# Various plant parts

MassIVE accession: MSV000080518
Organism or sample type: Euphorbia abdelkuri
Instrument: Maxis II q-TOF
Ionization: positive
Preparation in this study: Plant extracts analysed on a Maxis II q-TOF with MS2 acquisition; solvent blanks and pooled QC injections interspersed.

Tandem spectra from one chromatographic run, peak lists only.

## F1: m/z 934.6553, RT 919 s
(749.4230) 100; (693.3614) 60; (527.2994) 53; (750.4267) 43; (805.4866) 34; (637.2962) 32; (694.3666) 25; (806.4875) 23; (471.2376) 18; (581.2339) 16; (415.1740) 15; (731.4176) 14; (528.3005) 13; (583.3604) 11; (638.2974) 11; (861.5425) 10; (639.4231) 9; (675.3497) 8; (751.4225) 8; (582.2357) 7; (732.4182) 6; (862.5466) 6

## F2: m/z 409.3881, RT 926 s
(203.1792) 100; (191.1798) 88; (205.1964) 68; (149.1322) 66; (109.1002) 53; (135.1165) 52; (217.1955) 47; (163.1476) 40; (95.0844) 35; (123.1169) 34; (177.1646) 34; (121.1007) 33; (189.1635) 27; (137.1323) 21; (175.1485) 21; (107.0857) 20; (299.2706) 19; (219.2113) 19; (231.2103) 18; (147.1141) 17; (245.2270) 17; (192.1804) 16

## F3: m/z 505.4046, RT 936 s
(489.4133) 100; (487.3740) 62; (329.2491) 46; (488.3719) 41; (245.1169) 38; (217.1264) 37; (490.4109) 36; (375.2525) 33; (199.1110) 29; (469.4062) 22; (471.3999) 16; (357.2386) 15; (301.2121) 12; (470.4210) 11; (227.1127) 11; (181.0982) 10; (218.1251) 10; (217.1993) 9; (263.1307) 8; (245.1473) 8; (246.1253) 8; (505.4109) 8

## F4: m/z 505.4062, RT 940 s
(489.4146) 100; (490.4114) 41; (487.3749) 31; (217.1242) 26; (375.2453) 18; (329.2487) 18; (426.3818) 17; (488.3818) 14; (143.0834) 12; (357.2392) 10; (301.2113) 9; (505.4029) 9; (218.1246) 8; (503.3916) 7; (227.1014) 7; (289.2189) 7; (245.1116) 7; (199.1097) 7; (471.4051) 6; (127.1115) 6; (425.3708) 6; (427.3851) 6

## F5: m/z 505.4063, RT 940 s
(489.4135) 100; (426.3799) 31; (490.4164) 25; (375.2512) 23; (329.2479) 17; (487.3828) 12; (217.1243) 11; (227.1074) 11; (491.4121) 10; (487.3740) 10; (357.2395) 8; (488.3859) 8; (123.1186) 7; (489.4722) 7; (503.4220) 7; (425.3817) 6; (245.1275) 5; (489.5031) 5; (427.3825) 5; (127.1164) 5; (192.1887) 5; (471.4075) 4

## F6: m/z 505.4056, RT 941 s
(489.4114) 100; (490.4119) 34; (426.3799) 19; (487.3754) 15; (329.2475) 13; (427.3796) 11; (245.1115) 10; (263.1324) 10; (425.3758) 10; (375.2483) 10; (301.2190) 9; (471.4029) 9; (111.1169) 7; (217.1210) 7; (192.1812) 7; (199.1140) 7; (489.3635) 7; (133.1016) 6; (204.1846) 6; (205.1958) 5; (237.1326) 5; (408.3759) 5

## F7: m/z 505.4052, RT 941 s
(489.4112) 100; (426.3801) 41; (490.4123) 33; (227.1033) 12; (217.1268) 12; (375.2560) 10; (301.2104) 10; (487.3779) 9; (376.2509) 8; (488.3775) 8; (143.0869) 8; (409.3716) 7; (245.1132) 5; (491.4149) 5; (330.2458) 5; (471.3912) 5; (218.1995) 4; (263.1240) 4; (503.3678) 4; (357.2490) 4; (199.1082) 4; (472.4203) 4

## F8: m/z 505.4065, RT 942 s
(489.4169) 100; (426.3834) 32; (490.4098) 32; (227.1056) 21; (488.3841) 16; (263.1259) 16; (189.0904) 16; (375.2542) 15; (245.1129) 15; (487.3806) 14; (191.1853) 13; (491.4124) 12; (471.4101) 10; (357.2446) 9; (301.2245) 9; (427.3865) 9; (409.3817) 8; (149.1457) 7; (217.1247) 7; (137.1356) 7; (203.1794) 7; (329.2468) 7

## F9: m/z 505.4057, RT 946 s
(489.4131) 100; (465.3704) 41; (490.4185) 38; (301.2130) 32; (487.3796) 30; (329.2453) 22; (227.1041) 16; (357.2391) 15; (491.4172) 12; (143.0855) 11; (466.3676) 10; (425.3683) 10; (217.1194) 8; (189.0898) 7; (426.3864) 7; (375.2544) 7; (427.3912) 7; (245.1119) 7; (490.4873) 5; (203.1068) 5; (358.2372) 4; (218.0412) 4

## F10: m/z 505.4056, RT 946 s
(489.4137) 100; (490.4177) 49; (465.3656) 47; (487.3796) 32; (301.2150) 31; (189.0910) 21; (143.0845) 19; (466.3648) 16; (426.3850) 15; (329.2436) 12; (245.1183) 12; (488.3907) 12; (489.5164) 9; (489.4834) 9; (227.1081) 8; (471.3965) 7; (358.2451) 7; (137.1309) 6; (228.1083) 5; (458.8959) 5; (475.4177) 5; (302.2210) 5

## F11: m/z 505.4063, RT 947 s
(489.4147) 100; (465.3692) 76; (301.2183) 51; (490.4124) 49; (487.3727) 32; (466.3813) 18; (488.3846) 18; (426.3798) 17; (302.2176) 15; (471.4005) 14; (189.0869) 14; (330.2526) 14; (227.1061) 12; (245.1144) 11; (427.3962) 11; (329.2547) 9; (217.1243) 8; (357.2343) 7; (425.3722) 7; (505.4044) 6; (237.1322) 6; (472.4014) 5

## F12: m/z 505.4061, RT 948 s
(489.4137) 100; (465.3657) 75; (466.3727) 42; (487.3752) 33; (301.2178) 27; (490.4213) 24; (329.2479) 23; (426.3783) 17; (189.0901) 16; (471.4012) 11; (375.2519) 11; (427.3823) 11; (217.1229) 11; (245.1144) 11; (143.0863) 10; (302.2247) 10; (109.1013) 9; (357.2461) 9; (227.1045) 9; (472.4053) 8; (491.4138) 8; (474.4079) 7

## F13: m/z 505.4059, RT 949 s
(489.4124) 100; (465.3690) 62; (487.3737) 35; (490.4186) 31; (301.2175) 25; (426.3808) 24; (329.2468) 21; (488.3762) 17; (189.0912) 14; (227.1055) 12; (466.3701) 11; (143.0870) 10; (357.2336) 7; (199.1125) 6; (237.1464) 6; (471.3974) 6; (425.3835) 6; (375.2530) 5; (245.1224) 5; (218.1224) 5; (357.2796) 4; (302.2346) 4

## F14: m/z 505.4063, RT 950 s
(489.4138) 100; (465.3691) 37; (490.4241) 33; (487.3741) 26; (301.2152) 26; (488.3724) 21; (189.0952) 19; (426.3794) 18; (471.3970) 17; (466.3688) 15; (245.1144) 15; (302.2189) 14; (227.1070) 14; (143.0839) 13; (375.2502) 11; (217.1213) 10; (491.4089) 9; (329.2439) 7; (256.2704) 7; (169.0394) 6; (144.0863) 6; (330.2513) 6

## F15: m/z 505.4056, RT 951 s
(489.4121) 100; (490.4118) 36; (301.2158) 21; (487.3769) 20; (143.0839) 15; (465.3679) 15; (375.2535) 15; (189.0903) 14; (471.4039) 12; (217.1193) 11; (263.1258) 9; (426.3772) 8; (113.1354) 6; (488.3817) 6; (245.1129) 5; (199.1120) 5; (329.2438) 4; (302.2256) 4; (427.3900) 4; (466.3686) 4; (472.4008) 3; (375.3062) 3

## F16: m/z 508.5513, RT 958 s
(489.4146) 100; (490.4161) 52; (491.4184) 24; (469.3189) 10; (469.3458) 8; (489.5177) 7; (471.4018) 6; (492.4246) 6; (472.3983) 6; (83.0830) 5; (88.0754) 4

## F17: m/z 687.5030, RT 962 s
(295.1688) 100; (313.1779) 75; (296.1757) 38; (267.1734) 26; (647.4870) 26; (645.4566) 23; (311.1590) 20; (203.1058) 20; (648.4867) 19; (277.1579) 17; (245.1139) 16; (225.0878) 15; (191.1796) 14; (425.3773) 14; (229.1229) 13; (295.2133) 13; (407.3631) 13; (409.3674) 12; (255.1485) 12; (570.4249) 12; (237.1263) 11; (239.1442) 11

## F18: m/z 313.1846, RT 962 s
(313.1808) 100; (295.1671) 63; (267.1743) 20; (253.1249) 18; (207.1157) 17; (296.1754) 16; (257.2513) 11; (285.1835) 11; (123.0792) 10; (213.1401) 10; (175.1060) 10; (227.1439) 9; (143.0852) 9; (277.1546) 8; (95.0817) 8; (109.1006) 8; (245.1259) 8; (163.1213) 8; (277.1992) 7; (145.0641) 7; (187.1101) 7; (132.0905) 7

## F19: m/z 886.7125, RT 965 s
(706.6322) 100; (707.6364) 54; (724.6427) 41; (409.3655) 23; (725.6438) 19; (688.6210) 14; (708.6371) 12; (868.6832) 12; (689.6236) 8; (869.6797) 7; (410.3708) 5; (726.6513) 5; (280.2638) 3; (850.6771) 2; (690.6335) 2

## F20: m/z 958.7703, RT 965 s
(465.4294) 100; (778.6891) 63; (760.6776) 47; (779.6935) 29; (466.4304) 26; (761.6850) 21; (796.6964) 16; (940.7449) 14; (797.7008) 9; (941.7463) 9; (742.6663) 7; (261.2186) 6; (743.6685) 6; (780.7032) 6; (467.4393) 5; (279.2316) 4; (922.7393) 4; (636.5576) 4; (278.2472) 4; (762.6791) 4; (904.7297) 4; (905.7195) 3

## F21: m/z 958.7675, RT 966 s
(465.4286) 100; (778.6895) 65; (760.6804) 49; (779.6981) 30; (466.4343) 27; (761.6827) 25; (796.7021) 19; (940.7434) 17; (261.2216) 10; (780.6971) 9; (742.6663) 8; (797.7060) 8; (941.7485) 6; (904.7231) 5; (922.7341) 5; (278.2469) 5; (743.6713) 4; (762.6792) 4; (467.4359) 4; (279.2294) 4; (905.7254) 4; (636.5550) 3

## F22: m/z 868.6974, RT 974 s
(706.6312) 100; (707.6363) 52; (688.6208) 15; (708.6430) 12; (689.6222) 10; (868.6854) 9; (261.2209) 3; (709.6342) 2

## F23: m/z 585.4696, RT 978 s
(407.3681) 100; (191.1798) 82; (133.1026) 39; (215.1795) 33; (157.0641) 28; (189.1651) 28; (467.3898) 28; (203.1773) 27; (410.3865) 26; (107.0854) 25; (187.1453) 24; (137.1317) 21; (205.1932) 19; (271.2500) 19; (299.2815) 19; (408.3577) 19; (190.1774) 18; (409.3948) 18; (192.1845) 17; (163.1456) 16; (443.0051) 14; (93.0255) 14

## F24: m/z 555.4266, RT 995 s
(407.3660) 100; (131.0484) 61; (408.3665) 29; (109.0998) 23; (163.1453) 22; (189.1649) 16; (187.1478) 13; (215.1825) 13; (201.1636) 12; (149.1346) 11; (269.2256) 10; (407.4044) 10; (161.1309) 10; (95.0854) 9; (205.1989) 8; (123.1160) 7; (111.1179) 7; (173.1314) 7; (227.1836) 6; (229.1964) 6; (283.2395) 6; (137.1387) 6

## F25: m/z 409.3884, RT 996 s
(191.1796) 100; (205.1945) 51; (149.1321) 50; (203.1793) 44; (109.1005) 36; (217.1956) 35; (163.1485) 29; (123.1162) 27; (137.1318) 26; (135.1168) 24; (95.0855) 23; (121.1013) 20; (219.2101) 19; (189.1628) 17; (407.3662) 17; (177.1653) 15; (147.1176) 14; (231.2095) 11; (192.1822) 11; (81.0698) 9; (175.1504) 9; (204.1815) 9

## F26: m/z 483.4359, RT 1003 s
(409.3805) 100; (241.1382) 27; (135.1207) 27; (191.1820) 25; (203.1766) 24; (353.2714) 21; (425.3718) 19; (149.1344) 19; (433.2852) 15; (137.1281) 14; (85.0992) 13; (206.1199) 13; (205.1914) 13; (109.0954) 13; (444.4204) 13; (205.1214) 12; (427.3893) 12; (481.5089) 12; (465.3824) 11; (110.1308) 10; (240.1168) 10; (347.3746) 10

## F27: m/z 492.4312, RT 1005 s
(475.3989) 100; (449.3737) 81; (450.3774) 41; (476.3980) 39; (477.3979) 11; (457.3872) 9; (313.1815) 6; (451.3815) 5; (475.4731) 4; (474.4102) 4; (223.1194) 4; (239.1116) 3; (490.4125) 3; (458.3932) 3; (171.0143) 2

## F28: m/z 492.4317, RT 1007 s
(475.3986) 100; (449.3752) 54; (476.4006) 35; (450.3758) 25; (477.3981) 12; (457.3872) 6; (475.4533) 6; (171.0152) 5; (451.3762) 4; (313.1811) 4; (223.1174) 3; (458.3891) 3; (239.1139) 3; (474.4214) 3

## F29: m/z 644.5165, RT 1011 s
(213.0769) 100; (253.0714) 29; (455.3353) 25; (309.1331) 17; (214.0796) 11; (325.2003) 10; (456.3385) 8; (327.1434) 7; (383.2051) 7; (181.0497) 7; (254.0746) 6; (343.2128) 6; (229.0709) 5; (209.0811) 5; (310.1366) 4; (167.0709) 4; (231.0858) 3; (139.0762) 3; (235.0602) 3; (185.0822) 3; (207.0668) 3; (211.0610) 3

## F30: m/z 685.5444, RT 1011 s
(88.0749) 100; (313.1264) 96; (409.3856) 71; (410.3810) 69; (425.3757) 63; (295.1172) 59; (371.0984) 50; (425.2616) 43; (149.1370) 41; (353.1988) 41; (649.5909) 41; (355.0661) 38; (407.3664) 36; (299.0661) 31; (205.1920) 29; (109.0998) 29; (229.1915) 25; (411.3976) 25; (314.1355) 25; (356.0631) 24; (426.3790) 23; (277.1084) 23
